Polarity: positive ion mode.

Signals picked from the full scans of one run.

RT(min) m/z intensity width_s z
0.06 198.185 2.8e4 17 -
0.27 203.223 1.2e5 2 1
0.28 265.143 2.6e4 2 -
0.29 146.164 5.8e4 2 -
0.29 129.137 5.7e4 2 -
0.30 112.111 4.7e4 3 1
0.30 128.019 2.2e5 2 -
0.30 123.038 6.6e4 2 1
0.30 260.010 4.3e4 1 -
0.30 151.033 3.4e4 2 1
0.30 187.055 3.1e4 2 1
0.31 110.008 3.5e5 1 -
0.31 241.999 1.3e5 2 1
0.31 223.990 9.1e4 2 -
0.31 112.005 4.4e4 2 -
0.31 111.009 3.8e4 2 -
0.31 82.012 3.2e4 2 -
0.31 225.988 2.8e4 1 -
0.31 147.111 1.3e5 2 -
0.32 130.085 8.1e5 1 1
0.32 315.188 1.8e5 1 -
0.32 84.080 1.0e5 1 -
0.32 309.167 3.1e4 2 -
0.32 689.322 1.0e5 1 -
0.32 605.199 7.2e4 1 -
0.32 353.145 4.1e4 1 -
0.32 169.093 3.7e4 2 -
0.33 459.101 2.8e5 1 -
0.33 443.129 2.1e5 1 -
0.33 191.076 2.1e5 2 1
0.33 543.230 1.7e5 1 1
0.33 559.205 1.5e5 1 -
0.33 375.139 1.1e5 1 -
0.33 391.113 9.9e4 2 -
0.33 529.214 6.7e4 1 -
0.33 189.158 4.2e4 2 1
0.33 568.166 3.9e4 1 -
0.33 178.056 3.6e4 1 -
0.33 361.123 3.2e4 2 -
0.33 377.097 3.2e4 1 -
0.33 223.026 6.5e5 1 -
0.33 207.051 3.9e5 1 1
0.33 216.014 1.6e5 1 -
0.33 475.075 1.5e5 1 -
0.33 200.039 5.1e4 1 -
0.33 468.066 4.8e4 1 -
0.33 407.087 3.6e4 1 -
0.33 193.034 3.4e4 1 -
0.33 527.095 2.6e4 1 -
0.34 235.056 4.6e4 1 -
0.34 196.877 5.3e4 1 -
0.34 212.850 4.1e4 1 -
0.35 175.119 8.3e5 2 -
0.35 158.091 3.5e4 2 -
0.35 104.106 2.1e6 2 1
0.35 156.076 2.7e5 1 1
0.35 110.070 2.2e5 1 1
0.35 214.059 1.3e5 1 -
0.35 279.154 4.3e4 1 -
0.35 309.166 2.7e4 2 -
0.35 104.344 2.7e4 1 -
0.36 198.084 1.6e5 2 1
0.36 184.073 1.6e5 2 -
0.36 258.110 9.8e4 2 -
0.36 283.020 2.7e4 3 -
0.36 241.032 2.5e4 3 -
0.36 159.076 1.7e6 1 1
0.36 162.113 7.0e5 1 1
0.36 130.048 2.2e5 2 1
0.36 291.133 1.5e5 2 -
0.36 113.070 1.1e5 1 -
0.36 148.060 9.9e4 2 -
0.36 115.085 4.9e4 2 -
0.36 84.042 3.1e4 2 -
0.36 149.025 2.5e4 2 -
0.37 118.086 4.6e5 2 1
0.37 276.160 7.1e4 2 -
0.37 132.077 1.7e6 2 1
0.37 203.150 1.2e6 2 1
0.37 275.162 4.1e5 2 -
0.37 175.070 3.8e5 2 -
0.37 264.118 8.5e4 1 -
0.37 138.054 7.0e4 2 -
0.37 157.059 6.7e4 2 -
0.37 292.104 4.8e4 2 1
0.37 129.065 4.5e4 2 -
0.37 262.093 2.7e4 2 -
0.38 287.246 1.6e5 2 -
0.38 90.053 8.1e4 2 1
0.38 332.097 6.0e4 2 -
0.38 348.071 4.9e4 2 1
0.38 274.093 4.6e4 2 -
0.38 146.115 3.5e4 1 -
0.38 584.162 3.2e4 2 1
0.38 257.151 3.1e4 2 -
0.38 116.069 2.4e5 2 1
0.38 134.116 1.7e5 2 1
0.38 244.078 4.5e4 3 -
0.38 102.089 2.5e4 1 -
0.39 144.101 2.3e5 2 1
0.39 128.069 1.1e5 2 -
0.39 219.132 3.7e4 2 -
0.40 172.096 7.2e4 2 -
0.40 150.077 7.1e4 1 -
0.40 98.983 5.3e4 3 -
0.40 228.097 4.2e4 2 -
0.40 160.131 3.7e4 1 -
0.40 418.076 3.7e4 2 1
0.40 402.102 2.5e4 2 -
0.40 189.122 2.6e4 2 -
0.42 262.130 3.0e4 3 -
0.43 175.119 8.3e4 6 -
0.44 130.085 6.0e4 7 -
0.45 177.957 7.7e4 9 -
0.47 270.952 2.8e4 5 -
0.49 214.089 3.1e4 7 1
0.52 84.959 9.7e5 1 -
0.52 279.094 6.5e4 1 -
0.52 316.054 3.4e4 2 -
0.52 97.990 3.1e4 1 -
0.54 267.059 1.8e5 2 -
0.54 268.060 7.5e4 1 -
0.54 189.124 4.5e4 2 -
0.54 209.055 3.1e4 2 -
0.54 113.036 6.1e5 2 -
0.54 263.008 1.9e5 1 -
0.54 241.013 7.3e4 2 -
0.54 196.988 6.1e4 2 -
0.54 192.008 3.3e4 2 -
0.54 248.958 3.0e4 1 -
0.54 247.032 2.8e4 1 -
0.54 139.050 2.8e4 2 -
0.54 211.107 2.7e4 4 -
0.55 124.040 3.3e5 2 1
0.55 262.130 1.3e5 2 1
0.56 219.017 9.2e4 2 1
0.56 174.992 8.4e4 2 -
0.56 169.037 5.3e4 2 -
0.56 250.129 3.3e4 3 -
0.56 214.095 3.0e4 2 -
0.56 226.961 2.5e4 2 -
0.56 232.119 1.1e5 3 1
0.56 204.123 6.4e4 2 1
0.56 281.147 4.1e4 3 1
0.57 133.033 7.7e5 2 1
0.57 150.059 2.6e5 2 1
0.57 337.056 5.4e4 2 1
0.58 286.151 2.8e4 3 -
0.59 324.043 1.0e5 2 1
0.60 159.029 1.7e5 4 1
0.60 137.050 4.2e6 4 -
0.60 138.050 6.7e5 3 -
0.60 137.166 6.1e5 3 1
0.60 119.037 2.2e5 3 -
0.60 137.317 1.7e5 3 -
0.60 137.898 8.7e4 2 -
0.60 409.005 8.1e4 3 1
0.60 311.034 7.7e4 2 -
0.60 110.036 7.6e4 3 1
0.60 357.036 7.6e4 2 1
0.60 272.970 4.9e4 3 -
0.60 374.027 4.4e4 2 -
0.60 193.003 3.3e4 3 -
0.60 205.021 3.3e4 3 -
0.61 220.999 2.1e5 3 1
0.63 166.073 5.2e4 2 1
0.64 214.091 4.2e4 4 -
0.66 282.119 1.5e5 2 1
0.66 150.077 5.5e4 2 1
0.68 154.040 2.1e5 3 1
0.68 343.021 1.7e5 3 1
0.68 366.035 4.3e4 3 1
0.68 288.962 3.6e4 4 1
0.69 153.043 3.2e6 4 -
0.69 136.016 3.0e5 3 -
0.69 110.036 1.7e5 3 1
0.69 320.030 1.3e5 3 1
0.69 472.063 6.0e4 3 1
0.69 153.329 5.9e4 3 -
0.69 172.014 5.4e4 3 2
0.69 449.072 5.2e4 3 1
0.69 510.009 5.1e4 3 1
0.69 361.033 4.3e4 3 -
0.69 338.041 3.1e4 3 -
0.69 358.994 2.5e4 3 -
0.69 297.039 2.5e4 3 -
0.70 130.050 9.8e4 4 -
0.73 248.152 1.2e5 3 -
0.75 202.180 6.7e4 3 1
0.77 84.960 3.6e4 7 -
0.78 125.987 8.3e4 7 -
0.78 143.998 6.9e4 6 -
0.78 214.090 5.4e4 7 -
0.79 113.035 2.6e4 3 -
0.80 329.029 5.4e4 6 1
0.82 269.160 3.2e4 3 1
0.83 318.001 2.7e4 4 -
0.84 136.077 2.0e6 3 1
0.84 165.057 1.1e6 3 1
0.84 119.051 1.0e6 3 1
0.84 123.044 9.3e5 3 1
0.84 147.046 7.7e5 3 1
0.84 182.084 7.3e5 4 1
0.84 91.056 3.3e5 3 1
0.84 95.051 2.4e5 3 1
0.84 401.103 1.8e5 3 1
0.84 266.033 1.2e5 4 -
0.84 118.066 8.6e4 3 -
0.84 121.064 5.6e4 3 1
0.84 204.064 5.3e4 5 1
0.84 582.175 4.5e4 3 1
0.84 620.122 3.4e4 3 1
0.84 645.169 2.9e4 3 1
0.84 499.070 2.8e4 3 1
0.84 267.059 1.3e5 5 1
0.84 464.099 6.0e4 3 1
0.87 248.149 9.9e4 3 1
0.87 248.152 1.2e5 2 -
0.88 351.122 5.7e4 2 1
0.88 482.216 2.5e4 2 1
0.89 432.238 1.0e5 3 1
0.89 301.143 5.4e4 3 1
0.89 137.047 5.2e4 7 1
0.90 86.097 9.8e4 9 1
0.97 432.239 4.0e5 4 1
0.97 301.145 1.8e5 4 1
0.97 132.102 1.7e5 7 1
0.97 347.149 1.1e5 4 1
0.97 470.185 8.5e4 4 1
0.97 399.113 5.9e4 5 1
0.97 416.260 4.5e4 4 1
0.97 454.216 3.6e4 4 1
0.97 319.155 8.9e4 4 1
0.99 216.053 1.1e5 6 -
1.02 214.918 1.1e6 1 -
1.02 84.959 1.0e6 1 -
1.02 298.043 1.2e5 1 -
1.02 232.929 1.1e5 2 -
1.02 316.054 4.2e4 1 -
1.02 241.980 3.9e4 2 -
1.08 127.051 8.2e4 3 -
1.11 189.007 4.7e4 3 1
1.16 140.035 5.1e4 3 -
1.18 276.147 8.4e4 6 -
1.19 246.132 1.3e5 5 1
1.36 331.070 1.6e5 3 1
1.36 166.039 7.5e4 3 2
1.36 244.050 6.6e4 5 1
1.36 185.014 6.3e4 5 1
1.36 226.037 4.9e4 5 1
1.37 231.017 3.9e4 5 -
1.48 291.070 2.1e5 7 1
1.48 559.150 3.5e4 4 1
1.49 137.047 2.1e5 6 1
1.49 307.044 6.8e4 8 1
1.52 214.918 1.0e6 1 1
1.52 84.959 9.2e5 1 -
1.52 186.923 2.2e5 3 -
1.52 344.877 1.9e5 2 -
1.52 298.043 1.0e5 1 -
1.52 232.929 1.0e5 1 -
1.52 279.093 6.4e4 2 1
1.52 241.979 3.7e4 2 -
1.52 316.053 3.5e4 1 1
1.52 88.952 2.8e4 2 -
1.53 214.091 6.8e4 52 1
1.63 110.009 2.8e4 51 1
1.68 173.078 3.9e4 5 1
1.74 158.027 2.6e4 52 -
1.74 143.998 1.3e5 21 -
1.78 137.047 4.7e4 3 -
1.78 275.073 4.5e4 3 1
1.78 188.066 2.9e4 4 1
1.81 410.166 3.1e4 2 1
1.83 192.066 2.5e4 3 1
1.83 194.104 5.5e4 2 -
1.85 125.987 1.4e5 31 -
1.85 97.992 3.2e4 48 -
1.88 153.041 4.6e4 3 -
1.89 149.061 5.8e4 4 -
1.89 121.084 6.0e5 4 1
1.90 120.084 3.5e6 4 -
1.90 103.055 1.4e6 3 1
1.90 369.114 4.4e5 2 1
1.90 118.066 2.9e5 3 -
1.90 95.051 2.0e5 3 1
1.90 572.138 2.0e5 2 1
1.90 102.048 1.4e5 3 -
1.90 534.192 1.4e5 2 1
1.90 250.038 1.2e5 4 1
1.90 120.336 1.1e5 4 -
1.90 91.055 8.7e4 3 1
1.90 119.073 8.0e4 3 -
1.90 120.879 4.2e4 3 -
1.90 388.086 3.6e4 3 2
1.90 518.211 3.5e4 2 1
1.90 117.057 3.5e4 3 -
1.90 204.033 3.1e4 3 1
1.90 391.093 3.0e4 3 1
1.90 556.168 2.8e4 3 1
1.90 564.150 2.5e4 2 2
1.90 77.038 4.4e4 3 1
1.91 93.070 3.6e4 4 1
1.91 281.075 4.3e4 3 -
1.92 278.105 2.7e4 2 -
1.92 166.086 5.8e5 5 1
1.92 307.063 1.1e5 2 1
1.92 153.041 1.1e5 2 1
1.93 367.150 4.1e4 2 1
1.94 237.159 2.9e4 2 -
1.97 152.058 4.4e5 2 -
1.97 320.096 4.3e5 2 1
1.97 617.203 6.0e4 1 1
1.97 336.069 5.6e4 2 1
1.97 298.115 4.6e4 2 1
1.97 488.235 3.8e4 2 1
1.98 602.193 8.5e4 2 1
1.98 310.129 7.0e4 3 -
1.99 305.087 4.3e5 2 1
1.99 137.047 2.8e5 2 1
1.99 587.183 2.6e5 2 1
1.99 321.059 5.9e4 2 1
2.00 221.093 5.0e4 2 -
2.01 143.998 7.7e4 22 1
2.02 214.918 1.1e6 1 -
2.02 84.959 9.4e5 1 -
2.02 186.923 2.1e5 2 -
2.02 344.878 1.8e5 2 -
2.02 232.929 1.1e5 1 -
2.02 279.094 5.8e4 2 -
2.02 316.054 3.0e4 1 -
2.02 88.951 2.5e4 1 -
2.02 214.090 5.4e4 24 1
2.03 308.086 6.0e4 2 1
2.03 326.146 2.9e4 2 1
2.04 194.103 2.7e4 1 -
2.05 280.119 5.5e4 3 -
2.06 137.046 3.4e4 2 -
2.06 273.061 5.8e4 2 -
2.06 311.125 3.0e4 3 1
2.08 260.149 2.5e5 2 1
2.10 172.073 5.9e5 2 -
2.10 128.047 1.4e5 2 -
2.10 173.073 3.0e4 2 1
2.11 239.085 1.0e5 2 -
2.11 261.067 6.9e4 2 1
2.11 217.107 3.7e5 2 -
2.12 230.141 6.6e4 2 1
2.12 220.117 3.9e4 2 -
2.13 334.113 2.0e5 2 1
2.13 180.087 8.8e4 2 1
2.13 350.084 3.5e4 2 1
2.13 312.131 3.5e4 2 -
2.14 384.115 4.6e4 2 -
2.15 260.149 1.8e5 2 1
2.17 209.129 2.6e5 2 1
2.19 371.228 3.8e4 2 1
2.20 260.149 3.4e5 2 1
2.21 177.139 2.8e4 2 1
2.22 232.154 2.1e5 2 1
2.23 240.102 2.6e5 2 1
2.23 262.083 9.9e4 2 1
2.23 298.108 7.0e4 2 1
2.23 365.212 4.0e4 2 2
2.24 195.149 3.9e4 2 -
2.26 125.987 1.5e5 23 1
2.26 254.118 4.3e4 2 -
2.27 296.136 4.9e5 2 1
2.27 164.094 6.1e4 2 -
2.27 476.758 2.5e4 2 2
2.29 237.005 2.5e4 2 -
2.29 97.992 4.1e4 23 -
2.30 261.130 9.4e4 2 1
2.31 187.123 4.2e4 2 -
2.31 268.133 4.0e4 2 -
2.31 298.050 2.6e4 1 -
2.32 276.069 4.9e5 2 1
2.32 232.079 2.8e4 2 -
2.33 466.105 2.5e4 3 2
2.33 188.074 4.6e6 3 -
2.33 146.060 2.5e6 3 1
2.33 144.081 1.9e6 2 1
2.33 118.066 1.8e6 2 1
2.33 189.074 1.4e6 3 1
2.33 170.060 6.8e5 2 1
2.33 117.059 4.1e5 2 -
2.33 143.074 3.8e5 2 -
2.33 115.055 3.2e5 2 1
2.33 159.092 3.0e5 2 -
2.33 132.081 2.6e5 2 1
2.33 447.136 2.5e5 2 1
2.33 188.319 2.2e5 3 1
2.33 142.065 1.9e5 2 -
2.33 130.064 1.3e5 3 1
2.33 227.078 1.1e5 3 1
2.33 160.079 7.7e4 2 -
2.33 289.049 7.2e4 3 1
2.33 689.171 6.5e4 2 1
2.33 91.054 3.8e4 2 1
2.33 470.332 3.3e4 2 1
